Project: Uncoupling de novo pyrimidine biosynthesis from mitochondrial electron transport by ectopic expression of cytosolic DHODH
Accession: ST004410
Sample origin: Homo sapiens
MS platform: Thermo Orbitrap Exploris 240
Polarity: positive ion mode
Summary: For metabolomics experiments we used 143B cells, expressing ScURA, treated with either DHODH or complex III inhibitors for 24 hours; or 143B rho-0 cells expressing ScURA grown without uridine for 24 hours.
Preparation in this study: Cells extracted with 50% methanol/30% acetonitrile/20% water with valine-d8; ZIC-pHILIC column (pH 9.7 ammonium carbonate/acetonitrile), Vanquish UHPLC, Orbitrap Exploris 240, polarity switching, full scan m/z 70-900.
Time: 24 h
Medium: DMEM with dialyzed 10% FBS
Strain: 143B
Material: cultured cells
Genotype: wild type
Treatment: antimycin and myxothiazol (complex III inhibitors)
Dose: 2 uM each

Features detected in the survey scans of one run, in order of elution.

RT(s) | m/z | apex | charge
465 | 178.108 | 1.1e5 | -
465 | 263.050 | 6.9e5 | -
465 | 87.055 | 3.6e5 | -
465 | 551.124 | 3.2e5 | -
465 | 828.270 | 2.2e5 | -
465 | 364.011 | 2.2e5 | -
465 | 148.083 | 2.1e5 | -
465 | 308.075 | 1.9e5 | -
465 | 520.182 | 1.4e5 | -
465 | 91.784 | 1.0e5 | -
466 | 195.123 | 8.9e5 | -
466 | 184.060 | 7.7e5 | -
466 | 308.103 | 5.2e5 | -
466 | 493.153 | 3.0e5 | -
466 | 289.049 | 2.1e5 | -
466 | 101.079 | 2.0e5 | -
466 | 158.165 | 1.5e5 | -
466 | 272.259 | 1.4e5 | -
467 | 441.176 | 2.7e5 | -
467 | 195.088 | 2.7e5 | -
467 | 77.023 | 2.6e5 | -
467 | 799.244 | 1.8e5 | -
467 | 330.143 | 1.7e5 | -
467 | 487.073 | 1.6e5 | -
467 | 290.080 | 1.4e5 | -
467 | 71.073 | 1.3e5 | -
467 | 473.139 | 1.1e5 | -
468 | 98.984 | 3.7e5 | -
468 | 514.143 | 3.1e5 | -
468 | 674.223 | 2.9e5 | -
468 | 277.199 | 2.8e5 | -
468 | 300.202 | 2.5e5 | -
468 | 696.206 | 2.2e5 | -
468 | 820.223 | 2.0e5 | -
468 | 327.008 | 1.6e5 | -
468 | 168.123 | 1.6e5 | -
468 | 360.150 | 1.4e5 | -
469 | 519.179 | 7.6e5 | -
469 | 179.049 | 4.8e5 | -
469 | 144.982 | 2.4e5 | -
469 | 183.161 | 2.1e5 | -
469 | 91.785 | 2.0e5 | -
469 | 131.070 | 1.8e5 | -
469 | 315.159 | 1.3e5 | -
469 | 156.991 | 1.0e5 | -
470 | 309.089 | 7.1e5 | -
470 | 76.021 | 2.5e5 | -
470 | 264.055 | 2.0e5 | -
470 | 747.224 | 1.8e5 | -
470 | 179.092 | 1.3e5 | -
470 | 226.180 | 1.3e5 | -
470 | 114.091 | 1.1e5 | -
471 | 87.044 | 7.5e5 | -
471 | 798.242 | 5.6e5 | -
471 | 311.090 | 3.4e5 | -
471 | 308.082 | 3.1e5 | -
471 | 345.106 | 9.6e4 | -
472 | 86.060 | 6.7e5 | -
472 | 148.056 | 5.0e5 | -
472 | 208.170 | 3.9e5 | -
472 | 88.076 | 1.6e5 | -
472 | 196.118 | 1.6e5 | -
472 | 97.040 | 1.2e5 | -
473 | 523.147 | 5.1e5 | -
473 | 148.073 | 5.0e5 | -
473 | 172.060 | 3.8e5 | -
473 | 177.033 | 2.3e5 | -
473 | 234.077 | 1.8e5 | -
473 | 155.154 | 1.2e5 | -
474 | 118.086 | 7.8e5 | -
474 | 361.183 | 4.2e5 | -
474 | 706.213 | 2.3e5 | -
474 | 72.081 | 1.6e5 | -
475 | 149.057 | 4.2e5 | -
475 | 431.119 | 1.7e5 | -
475 | 101.060 | 1.5e5 | -
476 | 198.053 | 6.2e5 | -
476 | 421.111 | 5.3e5 | -
476 | 238.045 | 4.6e5 | -
476 | 547.077 | 1.6e5 | -
477 | 351.033 | 4.0e5 | -
477 | 131.034 | 2.8e5 | -
477 | 99.055 | 1.7e5 | -
477 | 736.713 | 2.5e5 | -
477 | 245.007 | 2.3e5 | -
478 | 148.057 | 9.3e5 | -
478 | 171.149 | 8.1e5 | -
478 | 367.121 | 6.5e5 | -
478 | 60.044 | 6.3e5 | -
478 | 91.785 | 4.9e5 | -
478 | 353.109 | 4.4e5 | -
478 | 485.130 | 4.4e5 | -
478 | 387.046 | 1.9e5 | -
479 | 226.926 | 5.6e5 | -
479 | 893.370 | 3.3e5 | -
479 | 378.124 | 1.7e5 | -
480 | 98.984 | 8.7e5 | -
480 | 860.978 | 6.7e5 | -
480 | 88.039 | 5.8e5 | -
480 | 480.655 | 4.0e5 | -
480 | 339.108 | 3.9e5 | -
480 | 397.157 | 2.6e5 | -
480 | 328.197 | 1.9e5 | -
481 | 86.096 | 1.1e6 | -
481 | 377.151 | 7.9e5 | -
481 | 172.116 | 2.7e5 | -
481 | 63.092 | 2.3e5 | -
481 | 60.081 | 2.2e5 | -
481 | 60.081 | 1.9e5 | -
481 | 262.055 | 1.7e5 | -
482 | 91.785 | 7.9e5 | -
482 | 477.646 | 3.2e5 | -
482 | 829.627 | 3.2e5 | -
482 | 641.739 | 2.9e5 | -
482 | 283.122 | 2.0e5 | -
482 | 268.139 | 2.0e5 | -
483 | 368.137 | 1.2e6 | -
483 | 842.370 | 8.1e5 | -
483 | 893.753 | 7.3e5 | -
483 | 187.126 | 2.9e5 | -
483 | 262.046 | 2.2e5 | -
483 | 83.060 | 1.9e5 | -
484 | 184.085 | 1.3e6 | -
484 | 572.188 | 7.3e5 | -
484 | 184.089 | 7.2e5 | -
484 | 184.057 | 6.7e5 | -
484 | 861.287 | 5.4e5 | -
484 | 861.363 | 4.1e5 | -
484 | 592.162 | 3.5e5 | -
484 | 395.100 | 3.4e5 | -
484 | 61.134 | 3.1e5 | -
484 | 184.115 | 2.6e5 | -
484 | 184.141 | 2.6e5 | -
484 | 184.013 | 2.5e5 | -
484 | 184.027 | 2.5e5 | -
484 | 146.081 | 2.5e5 | -
484 | 247.227 | 2.1e5 | -
484 | 560.217 | 1.9e5 | -
485 | 578.227 | 1.4e6 | 1
485 | 222.029 | 3.4e5 | -
485 | 386.113 | 2.9e5 | -
485 | 329.005 | 2.3e5 | -
485 | 132.102 | 2.1e5 | -
485 | 101.079 | 2.0e5 | -
485 | 128.071 | 1.4e5 | -
486 | 184.058 | 1.1e6 | -
486 | 893.446 | 9.5e5 | -
486 | 184.087 | 9.2e5 | -
486 | 396.165 | 7.3e5 | 1
486 | 893.522 | 6.4e5 | -
486 | 736.713 | 3.6e5 | 3
487 | 799.768 | 4.9e5 | -
487 | 248.161 | 2.3e5 | -
487 | 352.306 | 2.2e5 | -
487 | 246.156 | 2.2e5 | -
487 | 100.039 | 2.1e5 | -
487 | 390.125 | 1.9e5 | -
487 | 291.253 | 1.8e5 | -
488 | 359.169 | 1.3e6 | 1
488 | 160.080 | 9.3e5 | -
488 | 893.830 | 5.2e5 | -
488 | 218.150 | 2.1e5 | -
489 | 776.878 | 8.9e5 | -
489 | 381.151 | 7.7e5 | -
489 | 582.211 | 5.1e5 | -
489 | 70.065 | 3.7e5 | -
489 | 834.138 | 3.2e5 | -
489 | 269.211 | 1.4e5 | -
489 | 141.066 | 1.4e5 | -
490 | 428.179 | 6.0e5 | 1
490 | 116.071 | 4.1e5 | -
490 | 799.694 | 3.9e5 | -
490 | 548.172 | 3.6e5 | -
490 | 114.055 | 2.8e5 | -
490 | 860.978 | 2.2e5 | -
490 | 214.059 | 2.1e5 | -
490 | 240.143 | 1.9e5 | -
490 | 843.534 | 1.9e5 | -
490 | 507.112 | 1.7e5 | -
490 | 133.097 | 1.3e5 | -
490 | 299.258 | 1.1e5 | -
490 | 177.100 | 5.8e5 | -
490 | 351.199 | 5.0e5 | -
490 | 861.130 | 4.9e5 | -
490 | 162.076 | 4.6e5 | -
490 | 176.098 | 3.4e5 | -
490 | 330.073 | 3.4e5 | -
490 | 893.673 | 2.3e5 | -
490 | 130.097 | 1.8e5 | -
490 | 798.413 | 1.6e5 | -
490 | 199.180 | 1.4e5 | -
490 | 832.771 | 1.4e5 | -
490 | 845.624 | 1.1e5 | -
490 | 163.133 | 9.5e4 | -
491 | 115.087 | 6.7e5 | -
491 | 387.191 | 5.6e5 | -
491 | 176.099 | 3.7e5 | -
491 | 176.108 | 3.5e5 | -
491 | 813.137 | 3.3e5 | -
491 | 840.702 | 1.6e5 | -
